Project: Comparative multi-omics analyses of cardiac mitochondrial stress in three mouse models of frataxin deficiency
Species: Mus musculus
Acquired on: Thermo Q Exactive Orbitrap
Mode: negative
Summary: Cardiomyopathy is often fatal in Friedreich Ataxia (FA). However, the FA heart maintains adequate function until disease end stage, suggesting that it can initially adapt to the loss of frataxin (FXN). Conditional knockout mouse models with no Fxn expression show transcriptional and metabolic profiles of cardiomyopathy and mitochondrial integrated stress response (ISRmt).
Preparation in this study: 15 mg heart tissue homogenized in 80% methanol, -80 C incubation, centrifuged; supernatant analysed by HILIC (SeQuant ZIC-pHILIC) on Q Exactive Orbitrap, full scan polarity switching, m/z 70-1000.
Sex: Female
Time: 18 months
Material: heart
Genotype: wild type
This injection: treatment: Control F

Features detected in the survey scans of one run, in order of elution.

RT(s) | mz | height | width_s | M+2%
120 | 240.059 | 3.1e4 | 29 | -
120 | 459.273 | 2.4e4 | 10 | -
121 | 303.233 | 5.3e4 | 14 | -
121 | 337.015 | 4.2e4 | 10 | -
121 | 383.071 | 3.5e4 | 9 | -
121 | 241.056 | 3.3e4 | 24 | -
121 | 277.144 | 2.3e4 | 271 | -
121 | 401.231 | 2.2e4 | 7 | -
122 | 149.989 | 8.4e4 | 46 | -
122 | 288.997 | 8.0e4 | 7 | -
122 | 379.076 | 7.0e4 | 10 | -
122 | 138.031 | 5.5e4 | 213 | -
122 | 571.334 | 5.0e4 | 7 | -
122 | 212.075 | 3.2e4 | 10 | -
122 | 128.018 | 2.3e4 | 12 | -
122 | 126.970 | 2.3e4 | 10 | -
122 | 200.056 | 2.1e4 | 201 | -
122 | 231.087 | 1.7e4 | 65 | -
123 | 279.233 | 6.3e4 | 12 | -
123 | 121.041 | 4.5e4 | 14 | -
123 | 269.122 | 3.9e4 | 9 | -
123 | 115.023 | 1.6e4 | 14 | -
125 | 447.134 | 7.4e4 | 15 | -
125 | 164.994 | 2.3e4 | 12 | -
125 | 343.152 | 2.3e4 | 7 | -
126 | 368.174 | 1.5e5 | 11 | -
126 | 367.233 | 1.2e5 | 12 | -
126 | 341.155 | 6.4e4 | 11 | -
126 | 253.217 | 4.5e4 | 16 | -
126 | 255.106 | 2.9e4 | 9 | -
126 | 297.243 | 2.9e4 | 24 | -
126 | 186.041 | 1.9e4 | 196 | -
126 | 203.046 | 1.7e4 | 33 | -
127 | 315.064 | 3.9e4 | 11 | -
127 | 146.987 | 3.5e4 | 5 | -
127 | 249.186 | 3.0e4 | 9 | -
127 | 106.041 | 1.8e4 | 120 | -
127 | 109.009 | 1.8e4 | 11 | -
127 | 235.046 | 1.5e4 | 16 | -
128 | 239.129 | 1.7e5 | 9 | -
128 | 274.979 | 7.4e4 | 8 | -
128 | 263.132 | 3.5e4 | 17 | -
128 | 821.438 | 2.1e4 | 9 | -
128 | 223.134 | 2.1e4 | 21 | -
128 | 193.050 | 1.8e4 | 8 | -
130 | 225.186 | 8.3e4 | 10 | -
130 | 233.046 | 7.3e4 | 9 | -
130 | 269.212 | 6.1e4 | 16 | -
130 | 267.196 | 3.6e4 | 9 | -
130 | 777.411 | 3.3e4 | 18 | -
130 | 309.192 | 3.2e4 | 9 | -
130 | 144.038 | 2.0e4 | 160 | -
131 | 223.170 | 1.1e5 | 10 | -
131 | 237.150 | 5.2e4 | 15 | -
131 | 733.385 | 4.7e4 | 15 | -
131 | 225.062 | 4.1e4 | 16 | -
131 | 177.048 | 2.4e4 | 20 | -
131 | 295.228 | 2.1e4 | 11 | -
131 | 140.072 | 1.7e4 | 15 | -
132 | 213.186 | 7.6e4 | 15 | -
132 | 645.333 | 7.3e4 | 13 | -
132 | 180.066 | 4.7e4 | 19 | -
132 | 319.158 | 4.4e4 | 10 | -
132 | 605.338 | 2.8e4 | 11 | -
132 | 243.196 | 2.0e4 | 6 | -
132 | 239.140 | 1.7e4 | 15 | -
133 | 293.176 | 1.0e5 | 11 | -
133 | 689.359 | 5.8e4 | 14 | -
133 | 309.171 | 4.4e4 | 13 | -
133 | 121.041 | 3.6e4 | 6 | -
133 | 211.170 | 2.8e4 | 10 | -
133 | 649.364 | 2.7e4 | 14 | -
133 | 221.154 | 2.1e4 | 8 | -
133 | 135.056 | 1.7e4 | 22 | -
135 | 209.949 | 1.6e5 | 26 | 17
135 | 149.988 | 8.9e4 | 33 | -
135 | 241.181 | 8.6e4 | 11 | -
135 | 109.001 | 5.0e4 | 33 | -
135 | 561.312 | 4.3e4 | 11 | -
135 | 112.055 | 2.1e4 | 28 | -
135 | 151.008 | 2.0e4 | 14 | -
135 | 112.047 | 1.9e4 | 187 | -
135 | 150.004 | 1.9e4 | 10 | -
135 | 128.030 | 1.9e4 | 47 | -
135 | 209.057 | 1.8e4 | 176 | -
135 | 227.165 | 1.6e4 | 11 | -
136 | 239.165 | 9.7e4 | 10 | -
136 | 601.307 | 7.0e4 | 14 | -
136 | 274.112 | 6.3e4 | 9 | -
136 | 557.281 | 5.8e4 | 13 | -
136 | 517.286 | 4.8e4 | 13 | -
136 | 224.985 | 3.4e4 | 8 | -
136 | 271.228 | 2.5e4 | 13 | -
136 | 404.015 | 2.3e4 | 6 | -
136 | 248.080 | 2.1e4 | 9 | -
136 | 108.974 | 2.0e4 | 132 | -
136 | 187.015 | 1.9e4 | 187 | -
136 | 157.014 | 1.9e4 | 37 | -
137 | 197.154 | 1.2e5 | 10 | -
137 | 295.122 | 3.2e4 | 10 | -
137 | 401.040 | 2.1e4 | 5 | -
137 | 157.033 | 1.9e4 | 117 | -
137 | 225.926 | 1.9e4 | 8 | -
137 | 109.009 | 1.9e4 | 27 | -
139 | 277.976 | 5.7e4 | 9 | -
139 | 195.139 | 4.6e4 | 10 | -
139 | 112.987 | 4.0e4 | 64 | -
139 | 513.255 | 3.9e4 | 11 | -
139 | 201.149 | 3.1e4 | 11 | -
139 | 132.868 | 1.7e4 | 37 | -
139 | 177.055 | 1.5e4 | 6 | -
140 | 185.154 | 1.1e5 | 11 | -
140 | 209.118 | 1.0e5 | 11 | -
140 | 215.165 | 7.8e4 | 13 | -
140 | 473.260 | 5.3e4 | 11 | -
140 | 279.973 | 5.2e4 | 9 | -
140 | 405.228 | 2.3e4 | 13 | -
140 | 251.129 | 2.1e4 | 10 | -
140 | 301.056 | 1.7e4 | 10 | -
141 | 429.233 | 5.4e4 | 10 | -
141 | 255.010 | 4.5e4 | 9 | -
141 | 121.041 | 3.5e4 | 17 | -
141 | 229.144 | 3.0e4 | 14 | -
141 | 125.061 | 1.9e4 | 10 | -
141 | 170.028 | 1.8e4 | 13 | -
141 | 112.055 | 1.7e4 | 36 | -
141 | 128.040 | 1.6e4 | 11 | -
141 | 130.061 | 1.6e4 | 11 | -
141 | 151.021 | 1.5e4 | 33 | -
142 | 223.020 | 5.1e4 | 11 | -
142 | 148.023 | 2.0e4 | 53 | -
142 | 174.019 | 1.6e4 | 84 | -
142 | 145.999 | 1.6e4 | 19 | -
144 | 162.982 | 8.1e4 | 10 | -
144 | 272.096 | 6.2e4 | 10 | -
144 | 118.992 | 3.6e4 | 9 | -
144 | 385.208 | 3.0e4 | 10 | -
145 | 469.229 | 2.4e4 | 8 | -
145 | 177.048 | 2.3e4 | 12 | -
145 | 125.900 | 2.3e4 | 32 | -
145 | 197.020 | 1.9e4 | 9 | -
145 | 218.103 | 1.6e4 | 26 | -
146 | 183.139 | 3.1e4 | 15 | -
146 | 245.103 | 2.1e4 | 9 | -
146 | 118.030 | 1.6e4 | 33 | -
147 | 211.134 | 5.8e4 | 13 | -
147 | 169.123 | 4.9e4 | 12 | -
147 | 260.096 | 3.5e4 | 6 | -
147 | 97.041 | 2.3e4 | 170 | -
147 | 149.977 | 1.6e4 | 69 | -
149 | 185.118 | 7.8e4 | 13 | -
149 | 215.129 | 3.3e4 | 10 | -
149 | 243.196 | 2.2e4 | 12 | -
149 | 150.044 | 1.9e4 | 15 | -
149 | 121.031 | 1.7e4 | 8 | -
150 | 227.041 | 3.3e4 | 8 | -
150 | 167.107 | 2.3e4 | 6 | -
150 | 195.102 | 1.8e4 | 6 | -
150 | 123.003 | 1.5e4 | 8 | -
151 | 249.032 | 2.7e4 | 8 | -
151 | 159.077 | 1.8e4 | 6 | -
151 | 83.014 | 1.6e4 | 35 | -
153 | 251.088 | 1.2e5 | 10 | -
153 | 253.144 | 5.5e4 | 19 | -
153 | 282.098 | 2.8e4 | 6 | -
153 | 177.034 | 2.4e4 | 48 | -
154 | 173.118 | 9.6e4 | 9 | -
154 | 149.989 | 8.2e4 | 27 | -
154 | 204.924 | 2.0e4 | 48 | -
154 | 166.025 | 1.7e4 | 43 | -
154 | 146.908 | 1.6e4 | 14 | -
155 | 109.000 | 4.3e4 | 45 | -
155 | 183.102 | 3.5e4 | 13 | -
155 | 149.946 | 3.2e4 | 92 | -
155 | 258.080 | 2.2e4 | 17 | -
155 | 205.062 | 1.9e4 | 15 | -
155 | 151.008 | 1.8e4 | 35 | -
155 | 173.035 | 1.6e4 | 24 | -
155 | 389.291 | 1.6e4 | 18 | -
156 | 130.042 | 6.2e4 | 26 | -
156 | 195.029 | 2.6e4 | 18 | -
156 | 106.041 | 1.8e4 | 93 | -
158 | 155.108 | 4.7e4 | 14 | -
158 | 121.040 | 3.8e4 | 9 | -
158 | 177.048 | 2.4e4 | 13 | -
158 | 249.113 | 1.8e4 | 6 | -
158 | 212.056 | 1.5e4 | 49 | -
158 | 207.066 | 1.5e4 | 14 | -
159 | 195.066 | 1.8e4 | 39 | -
159 | 239.140 | 1.6e4 | 40 | -
160 | 244.065 | 5.4e4 | 9 | -
160 | 110.001 | 4.0e4 | 137 | -
160 | 221.082 | 3.3e4 | 9 | -
160 | 297.134 | 1.8e4 | 10 | -
160 | 202.014 | 1.6e4 | 23 | -
162 | 177.092 | 4.2e4 | 16 | -
162 | 303.037 | 2.3e4 | 136 | -
162 | 228.070 | 2.1e4 | 5 | -
162 | 193.062 | 2.0e4 | 63 | -
162 | 132.057 | 2.0e4 | 14 | -
162 | 301.056 | 1.9e4 | 92 | -
162 | 147.946 | 1.8e4 | 99 | -
162 | 102.028 | 1.7e4 | 28 | -
162 | 113.027 | 1.5e4 | 22 | -
163 | 125.097 | 2.3e4 | 9 | -
163 | 177.905 | 2.1e4 | 146 | -
163 | 326.110 | 2.1e4 | 122 | -
163 | 156.049 | 1.6e4 | 13 | -
163 | 179.903 | 1.6e4 | 27 | -
163 | 179.071 | 1.5e4 | 30 | -
164 | 248.080 | 7.3e4 | 21 | -
164 | 288.091 | 5.6e4 | 9 | -
164 | 119.025 | 2.1e4 | 52 | -
165 | 187.007 | 8.4e4 | 9 | -
165 | 183.004 | 4.4e4 | 9 | -
165 | 225.113 | 2.4e4 | 12 | -
165 | 145.041 | 2.1e4 | 186 | -
165 | 246.057 | 1.5e4 | 23 | -
165 | 201.077 | 1.5e4 | 29 | -
167 | 271.086 | 3.3e4 | 13 | -
167 | 153.092 | 2.5e4 | 10 | -
167 | 130.060 | 1.7e4 | 47 | -
167 | 152.883 | 1.5e4 | 10 | -
168 | 184.938 | 2.2e4 | 156 | -
168 | 202.055 | 2.0e4 | 10 | -
169 | 141.092 | 5.2e4 | 21 | -
169 | 242.007 | 4.3e4 | 8 | -
169 | 214.988 | 4.1e4 | 9 | -
169 | 225.017 | 3.7e4 | 8 | -
169 | 268.068 | 3.4e4 | 7 | -
169 | 205.071 | 1.7e4 | 9 | -
169 | 235.046 | 1.6e4 | 141 | -
169 | 197.082 | 1.5e4 | 21 | -
171 | 237.073 | 3.1e4 | 8 | -
171 | 167.071 | 2.1e4 | 53 | -
171 | 157.014 | 1.7e4 | 114 | -
171 | 213.026 | 1.7e4 | 7 | -
171 | 127.113 | 1.7e4 | 5 | -
171 | 205.035 | 1.5e4 | 38 | -
171 | 203.046 | 1.5e4 | 20 | -
172 | 160.025 | 1.7e4 | 39 | -
172 | 239.129 | 1.7e4 | 25 | -
172 | 389.291 | 1.6e4 | 33 | -
172 | 166.062 | 1.5e4 | 22 | -
173 | 121.041 | 3.7e4 | 17 | -
173 | 179.071 | 1.5e4 | 14 | -
175 | 236.096 | 5.5e4 | 8 | -
175 | 195.030 | 1.7e4 | 12 | -
175 | 154.022 | 1.7e4 | 12 | -
176 | 274.075 | 2.7e4 | 5 | -
176 | 256.101 | 2.6e4 | 10 | -
176 | 276.109 | 2.5e4 | 10 | -
176 | 186.077 | 2.1e4 | 22 | -
176 | 136.051 | 1.8e4 | 16 | -
176 | 200.129 | 1.6e4 | 8 | -
177 | 187.097 | 1.1e5 | 10 | -
177 | 230.049 | 4.6e4 | 6 | -
177 | 164.994 | 2.3e4 | 129 | -
177 | 199.072 | 1.7e4 | 151 | -
179 | 190.108 | 1.7e5 | 5 | -
179 | 241.073 | 1.6e5 | 10 | -
179 | 330.057 | 5.7e4 | 5 | -
179 | 125.097 | 5.5e4 | 8 | -
179 | 225.113 | 3.9e4 | 5 | -
179 | 150.042 | 3.8e4 | 75 | -
179 | 229.144 | 3.3e4 | 8 | -
179 | 121.041 | 3.2e4 | 16 | -
179 | 250.129 | 2.8e4 | 5 | -
179 | 139.076 | 2.1e4 | 8 | -
179 | 262.093 | 1.6e4 | 8 | -
179 | 242.985 | 1.5e4 | 18 | -
180 | 169.087 | 1.4e5 | 8 | -
180 | 188.039 | 1.0e5 | 4 | -
180 | 514.283 | 7.3e4 | 8 | -
180 | 187.134 | 5.6e4 | 8 | -
180 | 211.097 | 2.9e4 | 51 | -
180 | 213.113 | 2.5e4 | 9 | -
180 | 126.970 | 2.4e4 | 176 | -
180 | 177.048 | 2.2e4 | 6 | -
180 | 172.106 | 1.6e4 | 17 | -
181 | 145.087 | 1.5e5 | 5 | -
181 | 109.001 | 4.0e4 | 39 | -
181 | 331.191 | 3.4e4 | 8 | -
181 | 265.148 | 3.0e4 | 9 | -
181 | 175.097 | 2.9e4 | 10 | -
181 | 138.039 | 1.6e4 | 58 | -
182 | 207.012 | 7.1e4 | 8 | -
182 | 232.082 | 2.3e4 | 29 | -
182 | 119.025 | 2.2e4 | 27 | -
182 | 125.044 | 1.8e4 | 107 | -
184 | 232.065 | 1.0e5 | 13 | -
184 | 125.900 | 2.2e4 | 25 | -
184 | 222.937 | 1.6e4 | 8 | -
185 | 150.004 | 1.7e4 | 76 | -
185 | 343.212 | 1.6e4 | 8 | -
186 | 145.014 | 1.9e4 | 148 | -
186 | 221.025 | 1.8e4 | 9 | -
186 | 156.965 | 1.8e4 | 32 | -
186 | 145.062 | 1.7e4 | 21 | -
186 | 177.034 | 1.7e4 | 12 | -
188 | 254.013 | 7.6e4 | 16 | -
189 | 356.103 | 5.2e4 | 26 | -
189 | 110.044 | 1.8e4 | 22 | -
189 | 140.071 | 1.6e4 | 115 | -
190 | 101.981 | 2.6e4 | 163 | -
190 | 296.082 | 1.8e4 | 18 | -
190 | 180.038 | 1.4e4 | 17 | -
192 | 197.963 | 5.7e4 | 13 | -
192 | 125.900 | 2.5e4 | 12 | -
192 | 131.054 | 2.0e4 | 25 | -
192 | 151.008 | 1.6e4 | 12 | -
192 | 146.908 | 1.5e4 | 10 | -
193 | 172.991 | 1.4e5 | 18 | 24
193 | 194.988 | 3.7e4 | 25 | -
194 | 109.034 | 1.9e4 | 63 | -
194 | 113.017 | 1.5e4 | 14 | -
194 | 145.999 | 1.4e4 | 17 | -
194 | 257.969 | 1.4e4 | 10 | -
195 | 109.000 | 4.1e4 | 29 | -
195 | 107.956 | 1.6e4 | 43 | -
195 | 100.985 | 1.6e4 | 27 | -
195 | 199.061 | 1.6e4 | 49 | -
195 | 171.077 | 1.5e4 | 64 | -
197 | 417.322 | 1.9e4 | 40 | -
197 | 192.103 | 1.8e4 | 83 | -
198 | 219.977 | 1.7e4 | 22 | -
201 | 265.148 | 2.8e4 | 14 | -
201 | 136.051 | 1.6e4 | 10 | -
201 | 174.077 | 1.5e4 | 13 | -
201 | 144.111 | 1.5e4 | 22 | -
202 | 220.082 | 2.0e4 | 35 | -
202 | 212.056 | 1.5e4 | 6 | -
203 | 152.001 | 1.8e4 | 71 | -
203 | 201.077 | 1.5e4 | 49 | -
205 | 125.900 | 1.8e4 | 5 | -
205 | 128.040 | 1.5e4 | 8 | -
206 | 228.205 | 1.6e4 | 16 | -
207 | 234.098 | 1.6e5 | 26 | -
207 | 210.054 | 2.1e4 | 22 | -
207 | 115.023 | 1.9e4 | 170 | -
207 | 132.868 | 1.7e4 | 19 | -
207 | 137.892 | 1.7e4 | 22 | -
208 | 149.988 | 8.7e4 | 87 | -
208 | 193.050 | 2.5e4 | 53 | -
208 | 125.061 | 2.0e4 | 130 | -
208 | 128.030 | 1.6e4 | 117 | -
210 | 116.080 | 2.2e4 | 60 | -
210 | 200.173 | 1.6e4 | 17 | -
210 | 116.907 | 1.5e4 | 8 | -
210 | 239.140 | 1.4e4 | 12 | -
211 | 154.034 | 1.6e4 | 16 | -
211 | 130.060 | 1.6e4 | 16 | -
211 | 160.025 | 1.5e4 | 18 | -
212 | 130.042 | 6.4e4 | 48 | -
212 | 119.039 | 1.6e4 | 27 | -
212 | 177.055 | 1.5e4 | 56 | -
215 | 177.048 | 2.6e4 | 35 | -
215 | 151.021 | 1.6e4 | 40 | -
215 | 128.040 | 1.5e4 | 23 | -
215 | 138.039 | 1.5e4 | 86 | -
216 | 109.000 | 4.4e4 | 76 | -
216 | 132.900 | 2.3e4 | 162 | -
216 | 151.008 | 1.9e4 | 26 | -
216 | 136.051 | 1.8e4 | 10 | -
216 | 278.063 | 1.7e4 | 26 | -
217 | 208.065 | 1.1e5 | 25 | -
217 | 176.093 | 5.7e4 | 26 | -
219 | 304.078 | 8.1e4 | 30 | -
219 | 279.056 | 5.3e4 | 27 | -
219 | 177.034 | 2.4e4 | 100 | -
219 | 182.082 | 1.8e4 | 61 | -
219 | 183.077 | 1.7e4 | 82 | -
219 | 110.044 | 1.5e4 | 63 | -
220 | 125.900 | 2.2e4 | 17 | -
221 | 277.059 | 1.4e5 | 30 | -
221 | 112.987 | 4.9e4 | 38 | -
221 | 302.107 | 1.8e4 | 23 | -
221 | 249.061 | 1.4e4 | 13 | -
223 | 287.088 | 1.7e4 | 22 | -
223 | 232.046 | 1.5e4 | 26 | -
223 | 113.027 | 1.5e4 | 45 | -
225 | 98.949 | 1.2e5 | 13 | -
225 | 301.104 | 1.2e5 | 29 | -
225 | 100.946 | 4.5e4 | 16 | -
225 | 183.926 | 2.3e4 | 12 | -
227 | 241.083 | 1.6e5 | 30 | -
227 | 174.023 | 3.1e4 | 23 | -
228 | 154.025 | 4.5e4 | 22 | -
228 | 138.028 | 2.8e4 | 43 | -
228 | 209.949 | 2.4e4 | 78 | -
228 | 122.036 | 1.5e4 | 12 | -
229 | 128.040 | 1.6e4 | 17 | -
229 | 82.030 | 1.5e4 | 39 | -
229 | 151.021 | 1.5e4 | 38 | -
229 | 112.055 | 1.5e4 | 9 | -
229 | 231.087 | 1.5e4 | 20 | -
230 | 177.048 | 2.7e4 | 50 | -
230 | 269.212 | 1.6e4 | 24 | -
232 | 188.986 | 6.4e4 | 17 | -
232 | 193.062 | 1.7e4 | 35 | -
